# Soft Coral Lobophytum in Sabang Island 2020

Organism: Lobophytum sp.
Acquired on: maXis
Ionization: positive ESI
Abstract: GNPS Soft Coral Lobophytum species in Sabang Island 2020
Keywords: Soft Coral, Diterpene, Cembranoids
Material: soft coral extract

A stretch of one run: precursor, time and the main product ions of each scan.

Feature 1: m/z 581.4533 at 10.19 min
307.193 8%
323.190 3%
325.203 100%
326.206 22%
327.210 3%
578.441 4%
579.439 8%
581.453 40%

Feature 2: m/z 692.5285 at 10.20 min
152.047 2%
249.093 1%
374.296 13%
375.300 4%
392.302 1%
438.298 32%
439.298 8%
440.302 2%
449.259 8%
450.264 3%
471.420 1%
557.479 1%
558.489 2%
576.500 1%
625.484 1%
628.529 30%
629.536 11%
630.535 3%
689.502 5%
689.531 7%
690.537 7%
692.526 100%

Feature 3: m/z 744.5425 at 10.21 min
151.050 4%
184.053 24%
205.067 16%
223.080 4%
233.064 15%
251.076 86%
252.077 9%
269.088 14%
279.072 4%
465.256 4%
575.354 5%
576.494 21%
577.501 11%
632.407 7%
635.382 5%
666.532 5%
684.512 11%
687.488 17%
688.499 8%
741.582 8%
742.526 13%
744.541 100%

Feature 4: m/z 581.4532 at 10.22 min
93.038 2%
105.040 2%
107.055 2%
133.073 2%
175.126 2%
225.058 4%
307.190 6%
308.191 2%
323.186 5%
324.194 3%
325.203 100%
326.206 18%
327.214 2%
578.441 5%
579.437 17%
581.451 41%

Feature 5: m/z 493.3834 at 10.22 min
90.944 3%
124.022 2%
153.028 2%
193.065 3%
223.114 4%
251.113 2%
269.121 15%
270.127 2%
319.177 2%
323.170 2%
354.798 2%
381.255 74%
382.257 8%
383.255 3%
408.785 2%
437.231 2%
447.227 2%
491.254 3%
491.294 5%
491.397 2%
493.382 100%

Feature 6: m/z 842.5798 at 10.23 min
184.055 2%
282.137 2%
300.148 5%
328.146 2%
346.157 14%
347.161 4%
364.168 5%
365.172 2%
561.424 2%
670.434 4%
705.503 2%
730.452 2%
761.614 3%
776.605 3%
777.617 2%
782.557 13%
783.573 7%
784.576 5%
839.619 3%
839.679 2%
840.587 2%
842.581 100%

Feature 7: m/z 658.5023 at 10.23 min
161.037 9%
179.049 12%
189.035 4%
197.063 3%
207.046 22%
225.058 100%
226.062 10%
243.071 7%
377.185 12%
434.249 5%
437.210 5%
489.314 28%
490.319 8%
544.357 5%
546.376 19%
547.378 7%
549.339 30%
550.343 8%
601.445 47%
602.444 12%
656.487 14%
658.504 95%

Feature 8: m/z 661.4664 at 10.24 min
133.038 2%
161.037 3%
179.048 4%
189.035 3%
207.046 8%
225.059 36%
226.062 5%
243.071 2%
377.185 4%
434.247 3%
489.315 10%
490.321 4%
546.375 7%
547.380 3%
549.339 11%
550.342 4%
601.443 18%
602.445 7%
603.455 2%
658.502 39%
659.507 18%
661.466 100%

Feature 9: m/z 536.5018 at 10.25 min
93.037 2%
121.073 2%
133.075 3%
250.237 8%
256.249 4%
262.238 100%
263.241 19%
264.249 2%
280.250 17%
281.253 4%
518.490 3%

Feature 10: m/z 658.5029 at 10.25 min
179.050 5%
189.034 3%
197.063 2%
207.047 12%
225.059 57%
226.062 4%
243.071 3%
355.207 2%
377.182 6%
434.245 5%
437.208 3%
489.315 12%
490.319 3%
546.375 21%
547.377 7%
549.340 14%
550.344 3%
601.442 21%
602.444 5%
655.482 4%
656.482 7%
658.503 100%

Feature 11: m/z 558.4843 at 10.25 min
93.039 3%
123.013 4%
135.090 3%
161.112 3%
201.143 3%
285.288 3%
295.137 3%
299.186 4%
300.196 3%
301.162 4%
301.199 5%
303.185 5%
303.217 22%
304.225 3%
305.197 3%
449.280 5%
485.388 3%
537.514 3%
555.390 4%
555.437 15%
556.439 21%
558.485 100%

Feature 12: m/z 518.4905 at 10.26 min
91.023 4%
119.059 4%
135.057 4%
147.093 4%
148.957 4%
161.109 5%
193.059 4%
250.237 5%
261.167 7%
262.238 100%
263.241 19%
264.241 4%
269.218 6%
280.251 30%
281.256 7%
355.178 4%
401.231 5%
500.472 5%
501.484 5%
515.350 7%
515.393 6%
516.361 9%

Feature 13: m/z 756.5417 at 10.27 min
184.053 2%
236.220 1%
246.134 2%
256.120 3%
274.129 4%
292.141 1%
302.126 3%
320.138 17%
321.141 4%
447.286 1%
472.262 2%
499.372 8%
500.376 3%
584.391 6%
585.399 1%
644.415 7%
645.413 2%
696.521 9%
697.524 5%
698.531 1%
753.543 2%
756.540 100%

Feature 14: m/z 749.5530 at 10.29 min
161.109 2%
173.002 3%
184.053 17%
311.247 4%
313.266 3%
323.249 2%
384.365 2%
465.258 8%
493.287 8%
495.295 4%
497.304 12%
581.452 2%
599.502 6%
666.530 3%
687.477 4%
688.497 4%
689.512 4%
690.526 3%
746.546 6%
746.619 3%
747.513 32%
749.547 100%

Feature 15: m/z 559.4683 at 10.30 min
303.219 13%
304.221 2%
449.279 1%
557.452 3%
559.468 100%

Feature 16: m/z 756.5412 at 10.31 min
184.052 2%
228.124 1%
246.133 1%
256.118 2%
274.130 4%
275.130 2%
302.125 4%
320.139 7%
321.142 2%
472.265 2%
498.314 2%
584.390 4%
585.394 2%
644.417 4%
645.422 3%
696.520 10%
697.526 4%
752.534 2%
753.539 8%
754.554 2%
754.627 1%
756.540 100%

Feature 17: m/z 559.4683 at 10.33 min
90.945 3%
107.056 2%
109.071 2%
147.091 3%
153.034 2%
159.091 3%
162.080 2%
165.027 2%
187.091 2%
199.130 5%
301.170 3%
302.276 3%
303.218 19%
304.223 7%
305.236 4%
307.190 3%
309.204 2%
556.446 6%
557.258 2%
557.432 11%
557.494 6%
559.467 100%

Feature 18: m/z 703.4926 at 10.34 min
97.071 1%
108.018 1%
147.093 1%
174.080 1%
299.187 2%
347.243 1%
352.310 1%
393.198 1%
416.314 1%
430.336 1%
445.225 1%
447.247 14%
448.249 4%
449.255 1%
553.465 1%
555.435 5%
556.439 2%
567.451 1%
700.523 1%
701.565 2%
703.492 100%

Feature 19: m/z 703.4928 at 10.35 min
299.188 2%
347.248 1%
352.312 1%
393.194 2%
430.338 1%
445.233 1%
447.246 15%
448.249 4%
449.260 1%
555.437 5%
556.439 2%
557.442 1%
701.543 1%
703.492 100%

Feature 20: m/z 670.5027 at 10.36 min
147.092 1%
147.987 1%
316.102 1%
334.117 1%
411.250 1%
414.290 1%
415.244 1%
417.305 3%
428.232 1%
446.248 8%
447.248 4%
558.376 19%
559.378 7%
560.383 2%
611.448 2%
612.439 1%
629.377 1%
667.407 1%
667.522 2%
668.526 3%
668.591 1%
670.504 100%

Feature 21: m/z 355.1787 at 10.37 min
197.068 5%
310.348 6%
337.163 5%
353.166 12%
355.179 100%

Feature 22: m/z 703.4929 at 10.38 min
171.019 1%
299.186 2%
347.243 2%
393.196 2%
394.199 1%
430.333 1%
447.246 18%
448.249 5%
449.256 1%
555.437 5%
556.440 2%
557.442 1%
701.534 1%
701.565 1%
703.492 100%

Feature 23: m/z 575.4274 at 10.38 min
131.060 1%
159.094 1%
317.194 1%
319.216 1%
321.175 1%
323.189 1%
333.157 1%
351.170 4%
352.182 1%
463.299 22%
464.305 8%
465.300 1%
572.466 1%
572.508 1%
573.394 1%
573.451 4%
575.427 100%

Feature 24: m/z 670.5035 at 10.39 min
147.093 1%
187.127 1%
197.059 1%
223.077 1%
334.116 2%
365.188 1%
417.303 10%
428.235 1%
446.246 6%
447.242 2%
558.376 26%
559.377 9%
560.382 1%
563.358 1%
609.481 1%
611.447 3%
612.450 1%
613.463 1%
667.470 1%
667.519 3%
668.551 2%
670.502 100%

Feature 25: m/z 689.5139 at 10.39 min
161.108 2%
204.118 2%
276.108 4%
349.205 2%
355.181 2%
372.284 2%
403.238 4%
433.266 30%
434.269 7%
435.271 2%
575.422 2%
605.457 5%
606.463 2%
627.497 5%
628.515 3%
686.008 5%
686.437 4%
686.504 7%
687.009 2%
687.445 3%
687.517 20%
689.513 100%

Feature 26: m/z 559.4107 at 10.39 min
119.059 3%
147.090 3%
149.070 4%
159.088 3%
171.088 3%
173.112 3%
199.132 3%
201.139 2%
211.130 2%
299.190 2%
302.206 2%
302.277 2%
303.220 23%
307.192 6%
369.175 2%
556.368 2%
556.448 7%
557.213 2%
557.336 3%
557.414 8%
557.495 7%
559.412 100%

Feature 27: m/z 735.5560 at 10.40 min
280.129 1%
315.216 1%
377.199 1%
449.263 6%
450.268 1%
451.277 21%
452.280 7%
453.283 1%
599.501 1%
661.479 1%
662.490 1%
733.540 22%
735.556 100%

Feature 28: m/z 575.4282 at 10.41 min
109.072 3%
119.056 3%
161.111 2%
171.094 2%
173.110 3%
209.099 2%
265.090 2%
303.111 2%
305.188 2%
317.198 3%
321.175 5%
322.171 2%
323.186 9%
324.187 2%
351.165 7%
431.269 2%
463.299 23%
464.305 7%
515.402 2%
572.449 4%
573.485 52%
575.427 100%

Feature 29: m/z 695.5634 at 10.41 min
109.072 7%
121.074 9%
135.090 7%
137.034 100%
138.039 10%
153.104 10%
161.037 8%
163.052 9%
175.054 16%
175.126 12%
177.070 20%
189.072 23%
189.141 8%
201.072 10%
203.087 14%
217.106 7%
243.122 7%
271.156 9%
325.206 13%
411.282 38%
412.286 10%
693.530 21%

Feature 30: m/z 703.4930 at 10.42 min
97.070 3%
311.261 2%
319.176 2%
357.194 3%
359.026 2%
374.296 5%
409.379 3%
430.337 3%
438.297 13%
447.247 29%
448.250 10%
449.261 100%
450.263 23%
451.262 2%
555.441 6%
642.540 14%
643.548 3%
700.514 6%
700.554 4%
701.427 5%
701.543 10%
703.496 79%

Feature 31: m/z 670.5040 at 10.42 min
107.058 5%
147.091 5%
147.988 6%
158.941 5%
225.054 5%
235.114 5%
369.193 5%
411.275 6%
413.237 6%
417.305 51%
446.248 10%
558.373 20%
559.398 6%
560.502 5%
563.355 18%
609.460 7%
611.453 6%
622.025 6%
667.417 12%
667.513 100%
668.516 56%
670.505 84%

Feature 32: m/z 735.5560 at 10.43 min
137.032 1%
147.093 1%
149.109 1%
165.066 1%
315.220 1%
377.194 1%
383.365 1%
384.357 1%
392.256 1%
449.261 1%
451.277 31%
452.279 9%
453.285 1%
454.288 1%
633.490 1%
661.478 1%
732.555 1%
732.598 1%
733.539 6%
735.556 100%

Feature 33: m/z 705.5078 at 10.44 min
374.295 2%
438.296 3%
447.245 8%
449.261 100%
450.264 32%
451.265 5%
642.543 3%
703.492 23%
705.506 5%

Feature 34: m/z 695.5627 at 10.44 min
84.996 3%
121.075 2%
135.091 2%
137.034 12%
175.052 3%
189.069 4%
203.085 4%
205.101 3%
215.092 3%
217.104 3%
267.070 4%
272.154 2%
411.236 2%
411.277 8%
413.288 2%
436.289 4%
439.273 3%
628.528 2%
692.530 8%
693.344 2%
693.438 2%
693.530 100%

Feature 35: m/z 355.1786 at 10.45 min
97.033 5%
97.071 5%
131.058 5%
179.053 4%
181.060 5%
267.106 5%
353.155 12%
353.207 5%
355.180 100%

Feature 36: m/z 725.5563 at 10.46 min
337.260 2%
347.207 1%
469.309 36%
470.311 13%
471.321 2%
551.328 1%
572.475 1%
593.512 3%
594.515 2%
607.385 1%
685.435 5%
686.438 1%
687.441 1%
722.523 1%
722.578 1%
723.481 1%
723.544 3%
725.557 100%

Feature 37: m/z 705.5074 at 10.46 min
173.001 3%
447.244 10%
448.250 4%
449.261 100%
450.264 28%
451.268 6%
553.461 2%
642.543 3%
643.557 2%
702.573 2%
703.495 21%
705.506 7%

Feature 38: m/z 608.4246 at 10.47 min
131.062 4%
135.090 6%
157.077 4%
167.066 3%
171.094 3%
181.078 4%
182.086 4%
183.095 6%
209.110 4%
323.186 4%
325.208 5%
340.312 5%
351.183 52%
352.184 9%
353.199 18%
355.217 19%
356.214 3%
605.414 7%
605.467 11%
606.418 5%
606.457 7%
608.423 100%

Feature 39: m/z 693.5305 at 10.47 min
137.034 1%
165.102 1%
317.235 1%
335.244 1%
411.267 3%
412.269 1%
438.292 1%
633.530 1%
651.478 1%
652.481 1%
690.527 1%
691.470 1%
691.507 2%
693.529 100%

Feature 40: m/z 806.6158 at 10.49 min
184.052 1%
496.320 1%
803.633 1%
806.615 100%

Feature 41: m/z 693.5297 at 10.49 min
353.218 1%
411.265 3%
412.263 1%
690.530 1%
691.508 1%
693.529 100%

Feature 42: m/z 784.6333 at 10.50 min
133.076 3%
247.228 3%
259.227 18%
276.255 100%
277.258 24%
294.268 12%
310.298 3%
328.311 18%
329.314 6%
366.327 3%
394.356 4%
406.358 3%
424.373 15%
425.377 5%
586.555 31%
587.555 14%
588.566 11%
589.566 5%
604.565 24%
605.566 8%
766.619 12%
767.624 7%

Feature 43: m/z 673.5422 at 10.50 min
108.022 4%
121.070 4%
157.102 8%
161.108 6%
215.160 4%
249.057 4%
323.283 14%
336.313 9%
359.207 5%
370.267 5%
381.348 10%
382.350 7%
384.369 4%
400.324 6%
451.218 7%
563.352 20%
609.451 7%
610.455 4%
611.488 4%
670.523 13%
671.528 18%
673.539 100%

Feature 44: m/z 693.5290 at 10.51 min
411.265 6%
412.266 1%
651.476 1%
693.529 100%

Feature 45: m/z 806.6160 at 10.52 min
184.050 1%
803.555 1%
803.682 1%
804.575 1%
806.615 100%

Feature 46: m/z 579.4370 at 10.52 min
323.187 100%
324.192 22%
325.196 4%
341.198 4%
577.422 2%
579.437 41%

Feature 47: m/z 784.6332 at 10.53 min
247.230 3%
259.228 14%
260.228 7%
276.256 100%
277.259 23%
294.267 10%
295.275 4%
310.300 3%
328.311 19%
424.374 15%
425.384 4%
586.554 28%
587.552 14%
588.572 10%
589.585 4%
604.567 16%
605.575 7%
766.617 11%
767.614 5%
781.588 5%
782.598 5%
784.626 4%

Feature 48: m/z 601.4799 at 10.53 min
105.041 1%
119.057 1%
133.075 1%
151.051 1%
159.093 1%
179.083 1%
189.142 1%
199.129 1%
255.198 3%
283.190 1%
285.205 2%
301.203 2%
343.217 2%
345.228 11%
346.238 2%
539.442 1%
541.456 18%
542.461 6%
543.462 1%
598.459 1%
599.462 10%
601.479 100%

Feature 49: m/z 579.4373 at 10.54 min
323.187 100%
324.191 24%
325.194 3%
341.198 2%
579.438 40%

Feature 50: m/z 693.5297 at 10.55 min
152.044 6%
166.061 2%
179.080 2%
236.148 2%
374.293 9%
375.301 2%
376.303 2%
411.268 3%
412.268 2%
433.264 2%
434.268 8%
435.269 2%
438.295 18%
439.297 5%
545.489 4%
560.494 3%
630.543 22%
631.547 10%
690.539 3%
691.468 3%
691.518 3%
693.529 100%

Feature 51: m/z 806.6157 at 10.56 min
111.087 2%
123.013 2%
184.051 4%
210.167 2%
226.938 2%
229.113 2%
351.179 2%
379.668 2%
571.388 2%
601.465 2%
654.576 2%
727.611 2%
745.630 2%
785.609 2%
803.074 2%
803.598 6%
803.655 8%
804.086 3%
804.521 2%
804.610 4%
804.687 2%
806.616 100%

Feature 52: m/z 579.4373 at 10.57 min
323.187 100%
324.191 20%
325.202 8%
579.437 45%

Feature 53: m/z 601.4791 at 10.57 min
131.062 2%
133.076 2%
135.093 3%
157.080 4%
175.057 2%
177.106 3%
179.123 3%
188.102 3%
199.130 2%
255.197 7%
301.203 8%
323.189 3%
343.217 12%
345.230 16%
346.235 3%
347.187 6%
541.461 15%
542.456 4%
560.506 2%
598.451 5%
599.463 45%
601.480 100%

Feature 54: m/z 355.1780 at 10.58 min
80.915 5%
197.114 5%
263.109 5%
353.171 11%
355.177 100%

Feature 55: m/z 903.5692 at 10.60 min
503.241 13%
504.243 4%
521.251 9%
537.246 19%
538.256 35%
539.259 10%
565.244 30%
566.247 16%
581.276 13%
582.279 3%
606.243 4%
607.254 20%
608.255 7%
624.259 9%
625.266 97%
626.270 42%
627.272 9%
799.549 3%
885.557 27%
886.561 20%
887.563 5%
903.568 100%

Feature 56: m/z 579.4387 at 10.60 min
107.059 2%
151.051 2%
159.095 2%
161.113 1%
175.128 2%
195.044 2%
209.066 1%
282.266 2%
295.171 2%
301.203 2%
323.187 51%
324.190 8%
325.203 66%
326.207 12%
327.181 2%
327.215 2%
337.113 2%
341.198 2%
343.223 1%
577.340 2%
577.415 4%
579.439 100%

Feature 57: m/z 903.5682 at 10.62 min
503.242 11%
504.243 5%
521.253 9%
522.257 4%
537.247 19%
538.254 39%
539.260 12%
565.243 36%
566.249 15%
581.273 13%
582.280 5%
606.244 6%
607.256 24%
608.256 9%
624.260 9%
625.265 100%
626.268 43%
627.271 10%
885.558 26%
886.564 12%
887.564 6%
903.570 86%

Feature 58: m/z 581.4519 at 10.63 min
93.039 4%
133.075 5%
173.112 2%
175.128 3%
195.045 3%
201.148 3%
267.196 3%
282.268 5%
295.175 2%
323.187 60%
324.190 13%
325.203 100%
326.208 28%
327.182 3%
327.218 5%
578.453 3%
578.585 4%
578.654 5%
579.278 4%
579.444 70%
581.452 83%

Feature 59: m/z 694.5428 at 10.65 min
152.043 1%
166.063 1%
279.217 2%
374.292 11%
375.296 4%
376.315 3%
438.296 39%
439.301 9%
440.296 2%
559.496 2%
579.390 4%
580.389 2%
614.537 2%
615.556 1%
630.541 23%
631.543 9%
632.555 3%
633.438 1%
679.523 1%
691.512 24%
692.520 11%
694.542 100%

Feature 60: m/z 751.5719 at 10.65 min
184.054 1%
347.208 1%
361.268 3%
362.267 1%
392.282 1%
469.308 3%
470.301 1%
748.633 2%
749.391 1%
749.563 1%
749.644 1%
751.571 100%
